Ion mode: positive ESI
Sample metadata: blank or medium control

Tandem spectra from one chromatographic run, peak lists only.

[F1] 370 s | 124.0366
{"data": [[79.0536, 8], [83.0611, 12], [101.9855, 8], [102.0038, 4], [124.0379, 100]]}

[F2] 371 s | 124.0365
{"data": [[83.0622, 10], [88.0203, 13], [124.0363, 100]]}

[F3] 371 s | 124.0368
{"data": [[84.0434, 7], [124.0371, 100]]}

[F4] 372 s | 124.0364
{"data": [[96.0495, 9], [107.0611, 14], [113.9607, 5], [124.0379, 100]]}

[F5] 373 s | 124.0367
{"data": [[84.0457, 10], [97.0736, 20], [101.0086, 13], [124.0381, 100]]}

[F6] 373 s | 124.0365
{"data": [[83.0588, 19], [112.9450, 10], [114.0297, 24], [124.0367, 100]]}

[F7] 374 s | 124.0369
{"data": [[100.0326, 18], [107.0581, 18], [124.0390, 100]]}

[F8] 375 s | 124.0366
{"data": [[83.0575, 21], [90.9456, 14], [108.9611, 13], [115.9644, 8], [124.0354, 100]]}

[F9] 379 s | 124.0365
{"data": [[83.0580, 24], [124.0358, 100]]}

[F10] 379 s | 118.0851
{"data": [[93.9605, 7], [94.9403, 6], [109.0225, 14], [118.0859, 100]]}

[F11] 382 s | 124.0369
{"data": [[111.5174, 11], [124.0366, 100]]}

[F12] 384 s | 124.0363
{"data": [[101.0384, 14], [112.0417, 14], [116.9722, 8], [117.9598, 15], [124.0337, 100]]}

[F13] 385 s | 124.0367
{"data": [[109.0280, 18], [116.9722, 10], [124.0356, 100]]}

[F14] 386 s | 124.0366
{"data": [[79.0531, 17], [124.0389, 100]]}

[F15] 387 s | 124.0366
{"data": [[82.0278, 11], [89.9378, 6], [96.0784, 11], [124.0367, 100]]}

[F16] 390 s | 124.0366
{"data": [[123.0425, 5], [123.0899, 8], [123.9621, 4], [124.0372, 67], [124.0864, 100]]}

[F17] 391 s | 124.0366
{"data": [[83.0586, 12], [117.9562, 13], [124.0370, 100]]}

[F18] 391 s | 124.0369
{"data": [[123.0533, 6], [123.0811, 15], [124.0382, 60], [124.0863, 100]]}

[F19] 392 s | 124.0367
{"data": [[83.0584, 10], [99.9472, 10], [113.9630, 9], [115.9672, 13], [124.0389, 100]]}

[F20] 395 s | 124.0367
{"data": [[96.0440, 9], [124.0369, 100]]}

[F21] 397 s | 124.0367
{"data": [[83.0593, 16], [84.0431, 15], [108.0406, 8], [124.0384, 100]]}

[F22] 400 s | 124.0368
{"data": [[123.0786, 13], [124.0376, 46], [124.0864, 100]]}

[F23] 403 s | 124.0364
{"data": [[83.0602, 9], [124.0373, 100]]}

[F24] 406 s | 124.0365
{"data": [[116.9765, 8], [124.0369, 100]]}

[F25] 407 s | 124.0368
{"data": [[88.0232, 12], [113.9614, 10], [124.0385, 100]]}

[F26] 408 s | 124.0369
{"data": [[116.9699, 6], [124.0363, 100]]}

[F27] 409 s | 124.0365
{"data": [[81.0676, 12], [82.0497, 5], [105.0695, 11], [115.9659, 8], [116.9736, 13], [124.0383, 100]]}

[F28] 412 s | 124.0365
{"data": [[83.0638, 20], [99.9470, 10], [116.9692, 11], [124.0372, 100]]}

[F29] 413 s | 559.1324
{"data": [[95.0761, 2], [122.1054, 1], [165.0867, 1], [196.0620, 1], [199.0632, 1], [209.0135, 1], [211.1559, 1], [213.1510, 1], [223.0655, 6], [224.0657, 4], [225.0470, 7], [226.0436, 3], [227.0364, 3], [228.0410, 3], [268.9770, 1], [270.9789, 2], [271.1162, 1], [284.0308, 2], [299.0631, 1], [300.0604, 3], [301.0600, 5], [302.3033, 1], [303.0630, 1], [315.1060, 1], [355.0592, 2], [356.0706, 5], [357.0739, 4], [358.0609, 3], [372.0958, 3], [373.1029, 2], [374.1021, 4], [375.0899, 4], [375.1281, 1], [447.1158, 1], [536.5016, 1], [559.1312, 100]]}

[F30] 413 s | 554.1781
{"data": [[91.0583, 11], [169.0364, 8], [194.9949, 17], [210.0160, 18], [210.9831, 10], [223.0610, 53], [225.0444, 93], [226.0473, 10], [227.0225, 16], [228.0231, 15], [229.0224, 14], [260.9659, 9], [264.8437, 8], [266.9696, 8], [267.0058, 18], [268.9775, 25], [272.9738, 10], [283.0268, 40], [285.0129, 34], [286.0134, 22], [287.0080, 13], [299.0634, 71], [300.0787, 8], [303.0289, 14], [308.0217, 8], [355.0356, 15], [355.0693, 51], [355.1827, 8], [356.0684, 21], [357.0588, 9], [359.0160, 14], [371.1041, 100], [372.1071, 32], [373.0782, 22], [373.1098, 12], [514.7693, 9]]}

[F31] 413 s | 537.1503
{"data": [[84.0518, 7], [91.0568, 34], [133.0098, 7], [167.0545, 11], [209.0130, 19], [210.0152, 12], [213.0976, 10], [223.0664, 36], [225.0421, 64], [226.0375, 15], [226.0587, 7], [227.0225, 11], [237.1321, 8], [248.9854, 8], [252.9194, 10], [266.9969, 12], [268.0060, 11], [268.9716, 18], [269.9748, 7], [270.9807, 13], [278.9670, 7], [283.0256, 8], [285.0115, 33], [286.9953, 10], [297.0878, 22], [299.0612, 57], [300.0597, 11], [301.0664, 16], [304.0214, 18], [355.0690, 100], [357.0758, 26], [371.1048, 57], [372.0997, 12], [373.0752, 9], [373.1081, 17], [429.0851, 15]]}

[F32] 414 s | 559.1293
{"data": [[80.9474, 4], [91.0560, 5], [120.9565, 3], [183.0862, 4], [209.0100, 7], [217.9073, 4], [223.0626, 7], [226.0428, 3], [228.9997, 3], [265.0182, 3], [265.1076, 3], [271.0016, 3], [285.0315, 3], [287.1192, 4], [298.0778, 3], [299.0617, 4], [299.0865, 6], [300.0441, 4], [300.0739, 3], [301.0637, 9], [305.1954, 6], [355.0744, 8], [356.0840, 3], [357.0689, 7], [358.0897, 3], [363.8224, 3], [372.0962, 6], [374.1043, 7], [375.0960, 3], [380.0161, 3], [444.0175, 3], [479.0990, 6], [545.5623, 5], [556.4604, 3], [557.2861, 3], [559.1318, 100]]}

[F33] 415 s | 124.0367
{"data": [[83.0530, 11], [124.0369, 100]]}

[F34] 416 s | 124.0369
{"data": [[82.0724, 23], [124.0372, 100]]}

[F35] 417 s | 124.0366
{"data": [[88.0212, 11], [98.0563, 16], [108.9568, 6], [124.0351, 100]]}

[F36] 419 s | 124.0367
{"data": [[79.0537, 10], [82.0269, 9], [83.0563, 13], [84.0447, 12], [89.9386, 6], [124.0368, 100]]}

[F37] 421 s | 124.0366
{"data": [[83.0585, 26], [116.9749, 9], [124.0358, 100]]}

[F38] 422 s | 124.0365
{"data": [[79.0550, 75], [83.0667, 100]]}

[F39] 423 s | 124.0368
{"data": [[83.0592, 15], [124.0366, 100]]}

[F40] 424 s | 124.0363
{"data": [[123.0753, 11], [123.0930, 10], [124.0035, 6], [124.0364, 50], [124.0871, 100]]}
